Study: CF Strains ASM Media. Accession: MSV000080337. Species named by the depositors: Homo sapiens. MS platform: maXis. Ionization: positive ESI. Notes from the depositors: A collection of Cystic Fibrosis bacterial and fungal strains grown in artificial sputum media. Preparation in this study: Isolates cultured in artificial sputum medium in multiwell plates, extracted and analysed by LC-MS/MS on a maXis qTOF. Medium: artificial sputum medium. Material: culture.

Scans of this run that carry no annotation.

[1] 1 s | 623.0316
{[623.0279, 100];[558.0167, 31];[540.0045, 66];[477.9879, 51];[475.9908, 26];[455.9939, 15];[415.9633, 25];[413.9741, 24];[393.9770, 21];[331.9576, 15]}

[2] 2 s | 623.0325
{[623.0278, 100];[558.0131, 33];[541.0070, 16];[540.0051, 50];[477.9933, 38];[475.9913, 23];[457.9836, 13];[415.9718, 18];[393.9655, 16];[274.9362, 12]}

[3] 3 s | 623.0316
{[623.0334, 57];[558.0178, 27];[540.0066, 100];[477.9904, 22];[455.9869, 14];[415.9728, 15];[413.9746, 11];[351.9587, 11];[331.9570, 19];[125.9899, 11]}

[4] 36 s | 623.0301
{[623.0322, 100];[558.0106, 35];[541.0075, 21];[540.0056, 91];[477.9880, 33];[475.9957, 22];[455.9847, 33];[393.9729, 32];[331.9532, 20];[287.9425, 19]}

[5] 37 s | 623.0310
{[623.0305, 100];[559.0165, 19];[558.0144, 22];[541.0038, 22];[540.0071, 94];[477.9907, 22];[475.9907, 24];[455.9844, 25];[393.9664, 30];[168.0028, 21]}

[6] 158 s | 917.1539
{[801.6293, 80];[553.1896, 97];[483.0503, 90];[414.0852, 90];[389.2090, 79];[197.0208, 90];[186.0859, 93];[161.0777, 85];[112.0537, 90];[81.0345, 100]}

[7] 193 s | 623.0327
{[623.0258, 100];[558.0143, 18];[540.0029, 50];[539.0863, 14];[477.9897, 41];[475.9897, 23];[455.9808, 25];[415.9677, 28];[413.9795, 21];[393.9684, 13]}

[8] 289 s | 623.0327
{[623.0300, 100];[558.1305, 15];[558.0121, 50];[540.0076, 50];[481.3136, 16];[477.9849, 27];[475.9908, 22];[413.9753, 27];[373.9583, 16];[269.9340, 21]}

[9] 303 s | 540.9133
{[540.9128, 67];[538.9155, 34];[382.0336, 33];[381.0298, 86];[380.0364, 31];[379.0312, 100];[354.9449, 96];[352.9474, 97];[210.0689, 33];[153.0004, 46]}

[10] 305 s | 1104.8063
{[564.9417, 19];[564.8922, 60];[563.8990, 25];[562.8956, 100];[560.9046, 26];[542.9158, 13];[540.9140, 37];[482.9333, 13];[427.2009, 12];[368.0191, 11]}

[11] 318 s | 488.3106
{[488.3161, 14];[409.0279, 15];[394.0673, 17];[319.9960, 17];[204.1176, 14];[194.0976, 14];[192.0758, 100];[176.0770, 19];[165.0986, 14];[150.0703, 17]}

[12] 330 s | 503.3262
{[337.2124, 10];[319.1544, 10];[301.1689, 10];[286.9081, 13];[261.1697, 24];[260.1657, 79];[245.1727, 30];[244.1699, 100];[196.0791, 10];[159.0684, 10]}

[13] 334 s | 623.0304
{[623.0307, 100];[621.4180, 64];[558.0218, 18];[540.0065, 52];[477.9910, 34];[475.9933, 29];[415.9749, 30];[413.9778, 17];[331.9574, 30];[248.0006, 17]}

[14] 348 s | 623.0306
{[623.0280, 100];[558.0179, 26];[541.0068, 19];[540.0081, 85];[477.9893, 84];[458.7497, 17];[455.9932, 18];[393.9668, 29];[331.9617, 23];[282.2775, 77]}

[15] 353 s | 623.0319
{[623.0315, 100];[558.0043, 22];[540.0049, 72];[455.9838, 29];[415.9727, 24];[413.9763, 26];[393.9702, 31];[353.9548, 27];[315.1550, 19];[290.9260, 19]}

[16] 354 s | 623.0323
{[623.0324, 85];[540.0682, 18];[540.0050, 100];[531.8697, 18];[477.9850, 46];[475.9899, 33];[436.0139, 20];[393.9726, 24];[329.9540, 18];[289.9443, 18]}

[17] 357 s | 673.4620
{[655.4456, 7];[519.3103, 7];[362.2328, 9];[360.2200, 30];[359.2182, 100];[357.2042, 26];[343.2133, 7];[342.2072, 18];[341.2063, 93];[337.2332, 17]}

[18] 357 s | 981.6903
{[668.4510, 16];[667.4414, 42];[650.4352, 17];[649.4375, 34];[633.4308, 12];[632.4291, 53];[631.4265, 100];[359.2188, 14];[353.1974, 18];[335.1858, 11]}

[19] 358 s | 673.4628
{[361.2314, 23];[360.2213, 37];[359.2164, 100];[357.2030, 18];[352.2096, 8];[342.2068, 17];[341.2062, 84];[337.2361, 15];[317.2083, 21];[121.0635, 9]}

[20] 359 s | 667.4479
{[359.2104, 10];[354.2029, 24];[353.2081, 60];[352.2086, 100];[351.2172, 17];[337.2350, 14];[335.2335, 10];[335.1894, 29];[317.1811, 12];[251.3053, 9]}

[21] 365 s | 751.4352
{[439.1966, 12];[438.1951, 31];[437.1945, 100];[335.2232, 4]}

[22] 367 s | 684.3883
{[437.1906, 13];[271.1890, 23];[270.1845, 100];[269.1711, 7];[268.1669, 14]}

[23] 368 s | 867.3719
{[456.1682, 9];[455.1706, 10];[454.1690, 24];[453.1677, 100];[438.1966, 11];[437.1968, 6]}

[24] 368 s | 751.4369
{[737.0567, 4];[442.0654, 4];[439.1981, 13];[438.1944, 37];[437.1919, 100];[335.2213, 9];[138.0883, 4];[115.0358, 4];[101.8876, 4]}

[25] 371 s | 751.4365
{[453.1682, 9];[438.1972, 30];[437.2456, 20];[437.1952, 100];[373.0549, 10];[363.2111, 10];[265.0674, 9];[255.1613, 10];[248.1044, 9];[143.0518, 9]}

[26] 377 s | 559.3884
{[396.9494, 7];[289.1970, 26];[288.1953, 72];[281.1258, 7];[274.2063, 8];[274.1767, 6];[273.2031, 15];[272.2001, 100];[271.1906, 10];[270.1838, 20]}

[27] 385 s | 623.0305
{[623.0331, 100];[541.0104, 22];[540.0038, 94];[477.9892, 20];[475.9951, 38];[455.9844, 30];[415.9702, 23];[413.9723, 34];[371.9655, 20];[247.9312, 20]}

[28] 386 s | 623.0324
{[623.0261, 76];[621.4084, 28];[558.0190, 32];[540.0044, 100];[477.9827, 68];[475.9856, 32];[455.9878, 39];[415.9697, 30];[393.9737, 65];[232.9233, 26]}

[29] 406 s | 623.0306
{[623.0301, 100];[621.4203, 34];[558.0220, 28];[540.0012, 75];[477.9904, 33];[475.9976, 33];[413.9727, 30];[395.9562, 23];[393.9748, 37];[206.9678, 20]}

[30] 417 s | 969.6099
{[676.3593, 9];[675.3888, 21];[674.4324, 15];[674.3833, 35];[674.1570, 10];[673.3746, 100];[360.2731, 9];[325.1160, 9];[320.2241, 10];[275.1222, 10]}

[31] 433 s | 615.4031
{[322.3010, 24];[322.2541, 24];[321.2383, 100];[319.2228, 38];[318.2127, 40];[317.2064, 42];[317.1482, 38];[316.2250, 36];[299.1469, 19];[227.2029, 71]}

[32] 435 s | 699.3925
{[699.3925, 63];[553.3459, 20];[503.2439, 27];[407.2727, 43];[399.2457, 11];[357.1818, 16];[315.1080, 30];[184.0734, 100];[169.0461, 16];[125.0045, 11]}

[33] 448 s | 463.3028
{[463.3033, 100];[461.2742, 15];[371.2065, 20];[212.1302, 16];[202.1094, 17];[188.1500, 14];[187.0826, 15];[164.9174, 14];[162.9427, 17];[90.0665, 13]}

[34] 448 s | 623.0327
{[623.0347, 94];[558.0248, 46];[541.0052, 29];[540.0118, 100];[478.9867, 28];[477.9925, 51];[433.9782, 30];[415.9699, 29];[393.9668, 28];[319.2234, 65]}

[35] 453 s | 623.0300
{[623.0312, 100];[620.4440, 22];[558.0228, 25];[540.1252, 21];[540.0069, 44];[477.9928, 24];[455.9883, 24];[393.9750, 22];[320.2315, 28];[319.2206, 92]}

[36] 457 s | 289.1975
{[289.2001, 33];[202.0842, 8];[189.0757, 18];[188.0698, 60];[187.0605, 11];[176.0664, 22];[175.0632, 100];[163.0617, 7];[147.0674, 23];[130.0675, 12]}

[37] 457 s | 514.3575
{[495.3816, 93];[328.2162, 58];[242.2815, 85];[181.1538, 90];[175.1317, 83];[157.1012, 63];[117.0908, 100];[99.0780, 63];[97.9297, 69];[87.0491, 61]}

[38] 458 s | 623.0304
{[623.0318, 100];[621.1302, 19];[620.4794, 22];[561.4340, 18];[325.2283, 36];[324.2581, 35];[323.2551, 74];[321.2293, 24];[320.2219, 27];[319.2244, 29]}

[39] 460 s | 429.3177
{[429.3187, 100];[369.1326, 6];[326.2059, 7];[310.2859, 9];[309.2776, 29];[307.0822, 7];[263.1993, 6];[165.0935, 7];[164.0683, 6];[110.1000, 7]}

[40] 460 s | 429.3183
{[429.3188, 100];[424.4519, 4];[362.3585, 4];[309.2791, 14];[208.1360, 4];[149.1202, 4];[144.0780, 4];[130.1559, 5];[99.0444, 4];[75.8849, 4]}

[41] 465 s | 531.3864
{[531.3836, 100];[524.4778, 13];[405.1983, 14];[343.2306, 19];[329.2079, 17];[225.0752, 15];[192.1740, 13];[177.1261, 14];[137.1347, 14];[98.9832, 14]}

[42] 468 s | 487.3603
{[487.3612, 100];[311.2523, 9];[289.1310, 9];[265.2741, 8];[245.1199, 9];[151.1173, 10];[133.0429, 10];[112.1081, 11];[96.0465, 9];[67.9661, 9]}

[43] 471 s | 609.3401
{[609.3389, 100];[607.4104, 14];[575.5444, 14];[321.2457, 18];[311.2565, 39];[305.2322, 15];[263.2061, 14];[195.1031, 15];[184.0750, 24];[156.9269, 17]}

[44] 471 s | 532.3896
{[532.3896, 100];[335.2322, 68];[297.1959, 46];[290.2072, 86];[242.2865, 71];[179.1425, 90];[175.1326, 95];[171.1374, 97];[153.1279, 67];[108.0879, 79]}

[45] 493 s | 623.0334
{[623.0318, 73];[558.0233, 42];[540.0082, 100];[477.9885, 22];[468.3535, 22];[457.9824, 27];[415.9755, 23];[393.9702, 28];[351.9702, 45];[125.9906, 23]}

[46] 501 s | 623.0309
{[623.0320, 89];[558.0143, 34];[540.0110, 100];[477.9902, 28];[455.9978, 39];[415.9795, 31];[331.9609, 26];[280.0272, 22];[245.1604, 21];[125.9922, 30]}

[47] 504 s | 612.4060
{[612.4058, 100];[610.3582, 25];[563.3896, 14];[553.3958, 14];[552.3799, 30];[506.3409, 13];[389.2561, 14];[233.1738, 13];[184.0726, 20];[183.0666, 13]}

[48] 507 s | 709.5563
{[381.2834, 9];[380.2863, 21];[379.2803, 100];[378.2325, 5];[355.2807, 6];[354.2686, 28];[353.2670, 93];[337.2962, 6];[184.0734, 14];[167.8406, 5]}

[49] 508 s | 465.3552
{[465.3532, 100];[368.3515, 25];[354.2298, 13];[311.2937, 14];[287.7169, 12];[264.2653, 16];[208.1306, 15];[161.0351, 13];[137.0616, 12];[136.1124, 13]}

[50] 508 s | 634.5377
{[631.4473, 13];[354.2703, 39];[353.2667, 100];[339.2854, 10];[305.2607, 11];[304.2615, 43];[219.1768, 12];[184.0714, 17];[130.0587, 10];[125.0013, 12]}

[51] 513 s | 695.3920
{[695.3875, 100];[626.3942, 13];[578.5433, 14];[552.5261, 13];[425.3947, 12];[413.2606, 13];[393.2235, 13];[349.2024, 13];[333.2426, 19];[247.1344, 12]}

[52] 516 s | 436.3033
{[436.3062, 100];[325.1648, 22];[324.1733, 57];[276.0300, 14];[212.7561, 15];[212.0562, 13];[203.1168, 15];[176.1486, 15];[159.1137, 13];[107.0830, 15]}

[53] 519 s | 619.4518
{[391.2709, 27];[373.7114, 26];[311.3032, 27];[233.1766, 90];[204.1516, 25];[175.1337, 60];[137.1061, 63];[117.0927, 100];[115.0756, 39];[108.0841, 51]}

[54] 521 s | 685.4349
{[685.4409, 100];[658.4357, 19];[657.4443, 17];[629.4058, 34];[607.4321, 14];[547.4713, 21];[279.1231, 19];[277.1551, 19];[223.1884, 14];[184.0729, 22]}

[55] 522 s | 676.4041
{[676.4042, 100];[617.3889, 19];[616.3852, 31];[607.3970, 14];[343.2369, 14];[306.1697, 20];[282.2819, 14];[264.2654, 14];[260.1635, 30];[250.1282, 14]}

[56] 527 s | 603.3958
{[603.3940, 100];[545.3854, 14];[544.3735, 16];[543.3748, 27];[521.3931, 18];[409.2701, 39];[301.1838, 14];[279.2058, 18];[239.0927, 25];[223.1423, 13]}

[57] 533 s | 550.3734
{[550.3693, 100];[438.2478, 21];[392.2360, 33];[378.2330, 28];[336.1777, 25];[322.1663, 26];[276.1596, 73];[258.1479, 35];[217.1207, 21];[190.1224, 27]}

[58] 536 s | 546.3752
{[546.3776, 100];[437.2119, 12];[435.2515, 11];[434.2482, 36];[322.1226, 23];[314.2111, 10];[276.1597, 9];[225.0783, 20];[207.0628, 11];[197.0850, 10]}

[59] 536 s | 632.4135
{[632.4115, 100];[630.4092, 13];[629.4050, 8];[572.3882, 10];[520.2888, 17];[506.3399, 10];[462.2636, 6];[461.2754, 8];[460.2711, 22];[408.1711, 7]}

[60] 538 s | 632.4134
{[632.4106, 100];[630.3945, 10];[629.4215, 9];[576.3892, 7];[573.3968, 9];[572.3895, 27];[521.2934, 9];[520.2876, 19];[460.2677, 16];[301.2223, 7]}

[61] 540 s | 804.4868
{[804.4852, 24];[745.4830, 7];[744.4620, 7];[662.6235, 6];[632.3373, 4];[435.2905, 5];[378.1847, 4];[377.2665, 5];[185.0748, 13];[184.0729, 100]}

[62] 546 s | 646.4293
{[646.4277, 100];[644.5098, 17];[644.4113, 24];[534.3049, 20];[516.3787, 18];[422.1811, 17];[283.1246, 21];[282.2772, 16];[264.2694, 24];[260.1628, 31]}

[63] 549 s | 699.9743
{[605.5552, 6];[389.2495, 6];[352.1735, 5];[206.1448, 5];[184.0732, 100];[176.8191, 5];[133.0819, 7];[129.0516, 5];[117.0903, 7];[99.0840, 5]}

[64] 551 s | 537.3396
{[537.3413, 100];[535.3207, 39];[425.2117, 21];[296.1498, 19];[282.2751, 36];[264.2723, 19];[254.1395, 21];[236.1281, 37];[213.0748, 36];[193.0473, 20]}

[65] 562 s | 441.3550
{[441.3551, 100];[333.0816, 16];[326.3105, 26];[300.7444, 12];[216.9485, 14];[200.2005, 13];[189.0287, 20];[162.0530, 13];[116.0721, 12];[81.0721, 12]}

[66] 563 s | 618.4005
{[618.3982, 100];[615.5984, 62];[558.4196, 66];[558.0131, 97];[557.3687, 64];[540.0055, 71];[335.2181, 55];[264.2687, 64];[211.0972, 75];[176.1483, 53]}

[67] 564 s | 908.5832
{[908.5823, 32];[823.5922, 22];[577.5096, 25];[576.5065, 76];[575.5023, 100];[356.0668, 26];[334.0908, 20];[305.9802, 32];[283.0153, 34];[162.0785, 81]}

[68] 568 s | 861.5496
{[619.2914, 28];[582.2402, 24];[581.2383, 53];[563.2277, 28];[528.3057, 52];[527.2995, 100];[472.2397, 23];[471.2376, 93];[416.1765, 29];[415.1755, 80]}

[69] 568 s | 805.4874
{[805.4927, 18];[661.6118, 9];[581.2411, 10];[527.2998, 25];[472.2412, 18];[471.2375, 28];[416.1775, 9];[415.1742, 27];[185.0732, 10];[184.0736, 100]}

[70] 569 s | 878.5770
{[693.3666, 56];[675.3547, 43];[638.3026, 57];[637.2965, 58];[581.2348, 76];[549.4826, 41];[528.3002, 50];[527.2985, 100];[471.2343, 60];[415.1733, 80]}

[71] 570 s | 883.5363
{[883.5316, 100];[682.4822, 19];[638.3010, 17];[563.2387, 22];[550.4872, 28];[549.4865, 72];[415.1674, 23];[368.1859, 16];[251.1160, 16];[162.0755, 40]}

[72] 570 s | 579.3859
{[579.3848, 100];[577.3688, 81];[537.3019, 13];[518.3751, 13];[467.2631, 18];[465.2423, 22];[449.2678, 16];[353.1220, 16];[252.2798, 14];[225.0692, 13]}

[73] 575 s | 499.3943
{[499.3942, 100];[497.3184, 7];[324.3025, 8];[308.7253, 7];[277.1601, 8];[231.2360, 7];[177.0993, 7];[121.1016, 9];[107.0868, 7];[101.0705, 7]}

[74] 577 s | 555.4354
{[446.2548, 10];[264.2695, 13];[254.1374, 14];[239.0895, 10];[237.1298, 27];[236.1275, 100];[234.1100, 11];[208.1328, 18];[181.1221, 49];[163.1113, 12]}

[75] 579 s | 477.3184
{[477.3164, 100];[475.3745, 8];[366.1933, 12];[365.1922, 28];[311.2974, 11];[307.1870, 7];[266.1781, 5];[253.0679, 7];[193.0482, 8];[153.0535, 42]}

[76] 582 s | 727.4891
{[727.4888, 100];[686.4352, 27];[685.4316, 93];[388.2426, 73];[361.2111, 40];[324.1819, 32];[315.2041, 29];[306.1714, 46];[288.1955, 26];[260.1645, 25]}

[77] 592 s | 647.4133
{[647.4143, 100];[645.4490, 20];[584.3817, 14];[492.3291, 14];[299.1456, 20];[281.1423, 30];[264.2675, 49];[263.1307, 22];[260.1653, 50];[252.2701, 28]}

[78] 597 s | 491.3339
{[491.3313, 100];[488.3728, 24];[410.7070, 13];[397.4214, 12];[379.2057, 41];[349.2808, 13];[248.2422, 12];[244.8867, 12];[195.1450, 13];[147.1149, 12]}

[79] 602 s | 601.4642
{[601.4635, 100];[470.2318, 7];[422.2787, 9];[421.2515, 9];[391.2084, 7];[343.2552, 8];[288.1935, 8];[260.1692, 12];[207.1024, 7];[153.0887, 7]}

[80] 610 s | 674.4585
{[674.4589, 100];[611.4761, 17];[421.2546, 28];[392.2839, 21];[391.2818, 42];[350.1951, 20];[335.2191, 40];[294.1342, 75];[293.1713, 18];[239.0909, 22]}

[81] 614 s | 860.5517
{[860.5521, 100];[858.5320, 22];[857.5737, 15];[856.5752, 15];[801.5298, 10];[799.5499, 10];[693.4279, 11];[527.3005, 10];[378.1907, 10];[270.2351, 9]}

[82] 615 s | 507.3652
{[507.3655, 100];[505.4092, 15];[505.3497, 39];[396.2388, 22];[395.2393, 34];[393.2203, 13];[211.0567, 24];[193.0487, 13];[169.0508, 20];[149.1349, 14]}

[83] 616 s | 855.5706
{[855.5684, 100];[791.5628, 17];[516.3328, 20];[490.3006, 15];[433.2278, 20];[432.2340, 18];[421.2020, 15];[416.2290, 20];[415.2273, 25];[378.1856, 15]}

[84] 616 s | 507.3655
{[507.3619, 100];[505.3500, 11];[396.2460, 19];[395.2400, 31];[282.0403, 8];[248.0983, 9];[193.0491, 9];[170.1978, 9];[107.0851, 9];[95.0868, 9]}

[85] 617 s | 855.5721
{[855.5703, 100];[853.7135, 12];[791.5603, 13];[777.5719, 14];[516.3250, 29];[433.2378, 20];[416.2180, 14];[415.2227, 44];[360.2209, 14];[204.0955, 12]}

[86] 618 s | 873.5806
{[873.5804, 100];[869.5759, 12];[814.5615, 22];[813.5652, 17];[793.5684, 14];[792.5937, 11];[791.5657, 11];[465.2533, 10];[258.1548, 10];[184.0741, 18]}

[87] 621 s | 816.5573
{[816.5626, 69];[814.5417, 15];[635.6120, 18];[634.6102, 25];[617.6099, 17];[616.5946, 43];[264.2675, 57];[260.1635, 14];[252.2640, 18];[184.0740, 100]}

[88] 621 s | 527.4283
{[527.4265, 100];[525.3297, 11];[347.1220, 10];[299.2644, 8];[288.1555, 15];[222.1119, 9];[220.1756, 8];[200.0742, 10];[189.0643, 9];[139.0713, 11]}

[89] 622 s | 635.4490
{[635.4493, 100];[633.4330, 41];[632.6204, 8];[524.3258, 6];[523.3183, 20];[521.3111, 34];[411.1969, 11];[409.1831, 7];[264.2676, 16];[197.0816, 7]}

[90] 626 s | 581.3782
{[581.3793, 100];[579.4175, 19];[537.5335, 15];[498.2768, 24];[469.2507, 42];[264.1233, 59];[252.2651, 20];[193.1422, 18];[192.1386, 24];[181.0469, 15]}

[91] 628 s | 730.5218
{[730.5168, 100];[728.5128, 16];[727.5231, 14];[591.5389, 17];[260.1593, 15];[211.0628, 13];[195.0086, 19];[184.0726, 52];[95.0904, 14];[87.0472, 13]}

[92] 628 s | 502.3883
{[502.3855, 52];[500.3687, 19];[457.2815, 18];[391.2658, 19];[390.2616, 100];[372.2505, 35];[278.1367, 24];[267.1812, 20];[260.1367, 25];[105.0886, 17]}

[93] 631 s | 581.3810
{[581.3766, 100];[579.3712, 18];[469.2548, 24];[408.3094, 13];[396.2254, 13];[299.3045, 16];[282.2809, 23];[281.3108, 14];[277.2135, 17];[187.1506, 17]}

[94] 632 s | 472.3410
{[363.1768, 25];[362.2238, 27];[361.2229, 22];[360.2144, 100];[333.2273, 37];[332.2224, 73];[248.0917, 31];[224.0475, 16];[204.1052, 18];[130.0722, 21]}

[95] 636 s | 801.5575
{[801.5610, 100];[798.5022, 24];[741.5942, 17];[689.4344, 21];[335.2157, 17];[261.1651, 22];[240.9606, 18];[203.1271, 20];[185.0810, 17];[184.0724, 52]}

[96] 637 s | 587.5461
{[587.5460, 100];[585.4677, 57];[584.6141, 10];[525.9711, 10];[475.2356, 10];[364.1997, 10];[308.2888, 14];[277.9780, 11];[276.1615, 11];[239.0852, 10]}

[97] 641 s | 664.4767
{[664.4776, 100];[662.4822, 16];[661.4658, 23];[553.3524, 25];[552.3536, 64];[440.2304, 21];[380.2090, 16];[264.2664, 37];[216.1403, 11];[87.0417, 12]}

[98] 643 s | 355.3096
{[355.3116, 100];[340.2949, 8];[297.2971, 7];[282.3070, 7];[276.2874, 7];[186.1131, 7];[171.1041, 9];[159.0938, 7];[158.0820, 13];[143.0598, 7]}

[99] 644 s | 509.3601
{[509.3590, 100];[433.4152, 6];[398.2454, 8];[397.2369, 29];[386.7077, 7];[357.1952, 5];[325.2202, 6];[189.1055, 6];[177.1658, 6];[95.0886, 5]}

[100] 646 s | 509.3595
{[509.3590, 100];[506.4214, 12];[470.3219, 10];[449.3172, 11];[397.2325, 44];[285.1101, 20];[273.2067, 10];[256.2675, 9];[254.2569, 10];[88.0741, 9]}

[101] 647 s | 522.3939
{[522.3992, 10];[451.3758, 8];[411.3676, 10];[411.2588, 9];[296.1327, 11];[261.1887, 12];[261.1633, 25];[260.1639, 100];[257.2579, 10];[159.0734, 9]}

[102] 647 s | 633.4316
{[633.4315, 100];[631.4078, 8];[618.6091, 4];[529.2778, 5];[523.3190, 5];[521.3055, 22];[371.2332, 4];[282.2823, 11];[264.2682, 25];[250.2557, 9]}

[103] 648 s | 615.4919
{[615.4956, 49];[612.3741, 37];[497.3754, 31];[469.3350, 29];[337.2299, 46];[320.2634, 21];[250.1499, 22];[193.1258, 21];[177.0907, 100];[168.1318, 20]}

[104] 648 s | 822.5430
{[822.5425, 100];[820.5585, 48];[820.5439, 34];[819.5850, 41];[819.5248, 41];[818.5703, 22];[295.1800, 26];[283.1180, 24];[265.1072, 25];[73.0411, 19]}

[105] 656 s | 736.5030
{[736.5056, 100];[734.5088, 97];[733.4870, 58];[675.4741, 31];[623.3808, 12];[597.4902, 14];[240.0937, 16];[239.0899, 26];[195.1017, 28];[164.0088, 12]}

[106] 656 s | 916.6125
{[916.6102, 100];[914.5942, 17];[860.5807, 9];[857.5807, 9];[856.5782, 14];[390.1941, 9];[378.1930, 16];[260.1609, 9];[149.0620, 9];[124.0916, 11]}

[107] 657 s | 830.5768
{[830.5721, 100];[828.5557, 17];[742.8634, 10];[352.1764, 11];[300.0689, 11];[203.1257, 20];[185.0784, 18];[184.0717, 41];[119.0854, 11];[107.9753, 12]}

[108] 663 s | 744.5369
{[744.5344, 100];[742.5143, 11];[633.4058, 12];[616.4895, 9];[391.3057, 9];[350.1536, 9];[269.1016, 10];[251.0931, 12];[177.1151, 9];[138.9796, 9]}

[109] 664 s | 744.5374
{[744.5356, 100];[742.5169, 15];[687.4851, 8];[684.5132, 10];[633.4203, 10];[632.4113, 9];[631.3967, 7];[606.5530, 7];[290.1357, 7];[131.0328, 8]}

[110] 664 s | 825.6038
{[825.5918, 91];[823.5445, 31];[822.5249, 37];[477.3193, 29];[464.3036, 45];[352.1730, 100];[350.1565, 37];[335.1678, 31];[334.1631, 61];[265.1122, 37]}

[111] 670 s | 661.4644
{[661.4633, 100];[658.5032, 24];[549.3414, 18];[490.3182, 12];[489.3143, 13];[478.3212, 24];[477.3187, 54];[208.1365, 14];[149.0598, 11];[135.1194, 11]}

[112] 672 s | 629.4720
{[629.4687, 100];[317.2045, 15];[279.2253, 12];[248.1380, 14];[235.0571, 12];[213.0741, 41];[211.0597, 13];[193.0495, 13];[181.1616, 14];[121.0696, 12]}

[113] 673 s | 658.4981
{[658.4888, 51];[656.4847, 100];[655.4868, 91];[477.3163, 75];[319.2173, 46];[295.1866, 49];[290.1793, 40];[277.1763, 38];[265.1733, 37];[225.0738, 47]}

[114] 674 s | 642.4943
{[392.2826, 21];[325.2010, 22];[264.2697, 28];[244.1005, 17];[213.0758, 82];[211.0597, 100];[193.0493, 21];[183.0681, 16];[151.0737, 16];[121.0657, 23]}

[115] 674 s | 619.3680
{[619.3710, 100];[616.5698, 27];[616.5009, 36];[586.5038, 29];[558.0219, 32];[385.4542, 28];[339.2931, 29];[282.2807, 32];[264.2707, 63];[262.2626, 35]}

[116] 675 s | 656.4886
{[656.4863, 100];[545.3646, 14];[544.3640, 20];[477.3130, 36];[432.2227, 15];[319.2314, 14];[279.1995, 11];[218.1890, 15];[213.1417, 11];[152.0549, 12]}

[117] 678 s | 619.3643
{[619.3651, 100];[617.5669, 24];[616.4893, 29];[573.3618, 26];[558.0151, 24];[540.0064, 37];[491.3561, 27];[367.2713, 24];[283.2813, 24];[264.2677, 24]}

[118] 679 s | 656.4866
{[656.4872, 100];[547.3807, 12];[546.3735, 20];[545.3632, 21];[544.3596, 24];[477.3233, 9];[432.2384, 20];[264.1239, 24];[236.1224, 9];[225.0748, 15]}
